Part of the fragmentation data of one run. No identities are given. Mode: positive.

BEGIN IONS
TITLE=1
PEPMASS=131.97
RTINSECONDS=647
62.94 100
64.93 35
98.95 3
121.97 38
123.97 15
131.97 4
END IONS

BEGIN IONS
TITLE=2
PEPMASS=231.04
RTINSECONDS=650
62.93 3
121.97 4
123.97 7
148.09 3
148.98 100
149.07 3
149.98 4
150.98 30
158.98 14
160.97 8
171.99 3
173.99 3
179.01 3
183.01 3
189.12 3
END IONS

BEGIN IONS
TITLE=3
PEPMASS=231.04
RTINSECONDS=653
121.97 9
123.97 2
148.09 3
148.98 100
149.07 2
149.98 5
150.98 36
158.98 13
160.98 4
171.99 4
173.99 3
179.01 3
183.01 2
229.15 3
231.13 3
END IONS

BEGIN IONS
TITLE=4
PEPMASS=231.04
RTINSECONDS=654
121.97 7
123.97 4
148.09 6
148.98 100
149.08 4
149.99 4
150.98 35
158.98 14
160.98 6
172.00 3
173.99 3
179.01 3
181.01 5
207.04 3
229.15 4
END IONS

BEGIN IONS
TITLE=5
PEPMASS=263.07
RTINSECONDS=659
121.97 100
122.97 3
123.97 37
124.97 2
131.97 9
133.96 6
139.98 14
141.00 3
144.99 19
146.99 6
179.01 11
181.01 53
183.01 17
191.00 5
193.00 4
204.03 2
261.13 7
END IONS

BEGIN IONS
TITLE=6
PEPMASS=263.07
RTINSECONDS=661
121.97 100
122.97 4
123.97 43
131.97 17
133.96 4
139.00 3
139.98 17
141.98 4
144.99 18
146.98 6
163.00 3
179.01 10
181.01 55
182.01 3
183.00 17
191.00 6
193.01 3
261.13 8
END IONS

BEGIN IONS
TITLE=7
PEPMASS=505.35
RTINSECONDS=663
176.07 10
502.36 5
503.32 39
505.34 100
END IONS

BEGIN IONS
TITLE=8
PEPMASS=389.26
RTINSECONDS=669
240.27 5
387.24 31
389.19 11
389.25 100
END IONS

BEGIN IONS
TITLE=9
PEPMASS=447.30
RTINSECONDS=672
170.03 5
175.04 5
444.34 16
445.28 49
447.30 100
END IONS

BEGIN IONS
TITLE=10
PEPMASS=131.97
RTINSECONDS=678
62.94 100
64.93 41
121.97 29
123.97 21
131.96 3
END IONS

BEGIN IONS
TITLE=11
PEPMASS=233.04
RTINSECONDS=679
121.97 6
123.97 5
148.98 100
149.08 4
149.98 7
150.98 65
151.98 4
153.01 3
158.98 15
160.98 7
172.00 3
173.99 3
END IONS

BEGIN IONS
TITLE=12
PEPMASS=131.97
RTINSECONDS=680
62.93 100
64.93 39
121.97 36
123.97 21
131.97 7
END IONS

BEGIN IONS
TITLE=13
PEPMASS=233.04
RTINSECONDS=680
64.93 3
121.97 5
123.97 8
148.98 100
149.98 5
150.98 54
153.01 2
158.98 11
160.97 7
172.00 5
173.99 2
END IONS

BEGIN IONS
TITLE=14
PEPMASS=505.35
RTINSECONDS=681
163.00 5
184.98 6
502.34 6
502.39 5
503.35 51
505.25 7
505.33 100
END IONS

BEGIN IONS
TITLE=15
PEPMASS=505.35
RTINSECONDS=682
176.07 8
502.34 6
503.32 39
503.35 38
505.34 100
END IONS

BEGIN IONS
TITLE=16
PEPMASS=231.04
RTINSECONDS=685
121.97 5
123.97 5
148.09 3
148.98 100
149.98 5
150.95 3
150.98 38
158.98 15
160.98 4
172.00 5
179.01 2
181.00 3
189.12 2
229.14 2
END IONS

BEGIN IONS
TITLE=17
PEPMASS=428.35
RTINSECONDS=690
90.98 11
158.97 11
176.07 7
184.98 5
426.47 5
428.34 100
END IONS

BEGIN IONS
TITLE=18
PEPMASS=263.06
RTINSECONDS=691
121.97 100
122.97 4
123.97 46
131.97 14
133.96 5
139.98 11
141.98 5
144.99 23
146.99 10
179.01 7
181.01 52
182.01 5
183.01 16
189.01 3
191.01 9
261.13 7
END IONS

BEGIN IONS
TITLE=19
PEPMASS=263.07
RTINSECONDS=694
62.94 4
121.97 100
122.97 4
123.97 53
131.97 21
133.96 3
139.00 3
139.98 17
141.98 4
144.99 22
146.99 6
148.98 3
179.01 13
181.01 70
182.01 3
183.00 24
189.01 3
191.00 5
261.13 10
END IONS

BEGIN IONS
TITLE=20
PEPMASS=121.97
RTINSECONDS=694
62.94 100
64.93 46
80.95 8
82.94 2
98.96 10
100.95 6
106.07 2
107.07 3
121.97 31
122.10 12
END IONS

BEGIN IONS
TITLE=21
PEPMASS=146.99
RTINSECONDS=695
62.94 69
64.93 56
121.97 100
122.97 4
123.97 86
124.97 2
131.97 14
133.96 13
END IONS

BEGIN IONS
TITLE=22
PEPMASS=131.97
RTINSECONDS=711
62.94 100
64.93 41
98.96 5
121.97 27
123.97 19
END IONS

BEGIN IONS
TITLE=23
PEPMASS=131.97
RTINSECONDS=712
62.94 100
64.93 32
121.97 30
123.97 17
END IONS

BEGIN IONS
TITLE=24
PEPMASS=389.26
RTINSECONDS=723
184.99 6
240.27 13
284.29 7
387.20 9
387.24 29
389.25 100
END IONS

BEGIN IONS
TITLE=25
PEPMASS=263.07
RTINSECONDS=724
121.97 100
122.97 2
123.97 40
131.97 13
133.96 2
138.99 2
139.98 10
141.98 8
144.99 14
146.98 6
179.01 11
181.01 43
183.01 15
191.00 5
193.00 4
261.13 6
END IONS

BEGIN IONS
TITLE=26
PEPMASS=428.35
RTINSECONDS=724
90.98 26
158.97 19
226.95 10
428.34 100
END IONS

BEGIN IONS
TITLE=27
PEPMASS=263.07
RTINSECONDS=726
62.93 3
121.97 100
122.97 3
123.97 38
131.97 13
133.96 6
138.99 3
139.98 12
141.98 5
144.99 19
146.98 9
163.00 3
179.01 10
180.01 3
181.01 45
183.01 16
191.00 7
193.00 3
261.14 5
END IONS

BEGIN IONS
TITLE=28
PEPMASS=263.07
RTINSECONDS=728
62.94 3
121.97 100
122.97 3
123.97 49
131.97 15
133.96 5
139.00 4
139.98 13
141.98 5
144.99 19
146.99 9
179.01 16
181.01 53
183.01 19
189.01 2
191.00 6
193.00 2
END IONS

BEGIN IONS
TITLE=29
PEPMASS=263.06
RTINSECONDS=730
62.94 3
121.97 100
123.97 49
131.97 14
133.96 6
139.00 6
139.98 15
141.98 7
144.99 20
146.98 8
163.00 2
179.01 27
180.01 2
181.01 52
183.01 22
191.00 8
193.00 2
END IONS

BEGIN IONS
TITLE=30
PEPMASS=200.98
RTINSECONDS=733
62.94 8
85.95 9
96.94 38
102.95 17
103.96 9
113.95 9
114.95 53
117.94 9
119.96 8
121.97 50
124.95 12
126.98 7
131.96 19
132.96 100
133.97 14
137.97 18
141.94 8
142.96 10
148.98 58
149.97 12
150.98 31
151.98 6
155.98 45
156.98 7
159.95 16
177.01 6
177.96 27
183.10 6
END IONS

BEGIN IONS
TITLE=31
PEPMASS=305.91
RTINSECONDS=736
82.95 11
84.95 8
128.94 9
144.95 12
154.93 9
174.87 52
176.87 60
177.87 11
178.87 34
190.88 33
194.88 15
196.88 13
197.89 10
208.89 37
215.90 15
218.87 16
222.86 11
224.90 10
225.90 16
226.90 100
236.88 20
238.88 9
244.89 10
253.89 13
254.89 29
256.88 17
258.88 18
282.88 19
END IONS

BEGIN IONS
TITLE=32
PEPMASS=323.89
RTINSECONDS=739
84.96 100
102.97 10
120.98 8
131.98 11
144.95 8
159.97 8
174.88 9
176.87 10
178.87 12
196.90 11
198.89 10
206.89 11
214.91 24
216.90 14
218.86 7
224.90 23
226.90 9
232.92 41
233.92 8
234.91 16
252.92 10
254.89 10
256.88 13
258.90 17
260.90 13
276.90 10
278.90 15
296.91 9
END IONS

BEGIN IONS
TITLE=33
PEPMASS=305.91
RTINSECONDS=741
84.96 5
144.95 7
171.87 8
172.87 7
174.87 7
178.87 7
179.88 6
180.89 11
190.88 28
198.90 12
200.87 9
201.87 5
207.89 9
208.89 27
215.90 11
218.87 6
219.88 6
220.89 6
224.90 12
225.90 8
226.90 100
227.90 7
244.91 6
253.89 7
254.89 14
256.88 7
264.88 13
282.89 20
END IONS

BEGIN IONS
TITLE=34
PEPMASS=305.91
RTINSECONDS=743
155.98 5
162.88 5
174.88 4
180.89 14
190.88 26
197.89 12
198.90 8
200.87 8
206.89 5
207.89 5
208.89 48
215.90 15
218.87 7
219.88 8
220.89 5
224.90 11
225.90 11
226.90 100
227.90 6
228.88 7
233.91 5
236.88 8
238.90 6
244.91 6
253.89 8
254.89 15
264.87 5
282.89 19
END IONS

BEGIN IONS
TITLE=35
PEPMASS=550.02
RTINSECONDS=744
72.94 4
74.94 4
90.95 3
95.02 6
113.97 8
115.96 91
116.97 4
117.96 4
131.98 14
133.97 100
134.98 6
151.98 31
166.03 4
166.94 4
184.95 10
202.96 6
248.91 3
318.80 3
321.93 5
336.81 4
354.82 3
375.49 3
453.95 7
454.94 3
470.99 3
527.00 7
543.96 3
545.96 7
END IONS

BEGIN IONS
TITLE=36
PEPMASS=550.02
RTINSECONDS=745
72.94 6
74.94 3
90.95 3
93.02 3
95.02 7
113.97 7
115.96 77
116.97 4
117.96 4
131.98 9
133.97 100
134.98 5
151.98 29
166.95 3
175.99 6
184.95 9
202.97 8
290.80 3
318.80 3
321.93 5
336.80 5
341.94 3
375.49 3
433.95 4
453.95 7
454.94 4
526.99 4
545.96 9
END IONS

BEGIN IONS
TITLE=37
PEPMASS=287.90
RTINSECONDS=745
84.96 3
172.87 3
180.89 14
188.88 4
189.88 3
190.88 29
192.91 2
197.89 7
198.90 8
200.87 7
201.87 4
206.89 4
208.89 42
209.89 5
214.90 5
215.90 7
218.88 3
219.88 5
220.88 3
224.90 12
225.90 5
226.90 100
227.90 6
236.88 3
244.90 2
254.89 9
264.88 3
282.89 6
END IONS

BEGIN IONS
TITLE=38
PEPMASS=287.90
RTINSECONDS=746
84.97 3
172.87 4
179.89 5
180.89 15
188.88 5
189.88 3
190.88 28
197.90 9
198.90 10
200.87 4
201.87 4
202.88 3
206.89 3
208.89 43
210.92 3
214.90 6
215.90 9
218.87 3
219.88 6
224.90 10
225.90 6
226.90 100
227.90 4
236.88 5
244.90 3
254.89 9
264.87 4
282.88 6
END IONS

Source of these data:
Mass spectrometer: impact
Study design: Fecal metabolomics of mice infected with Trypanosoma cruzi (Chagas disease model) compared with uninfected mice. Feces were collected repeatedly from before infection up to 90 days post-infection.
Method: LC-MS C18 positive ESI, maXis Impact
Run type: pooled QC
Accession: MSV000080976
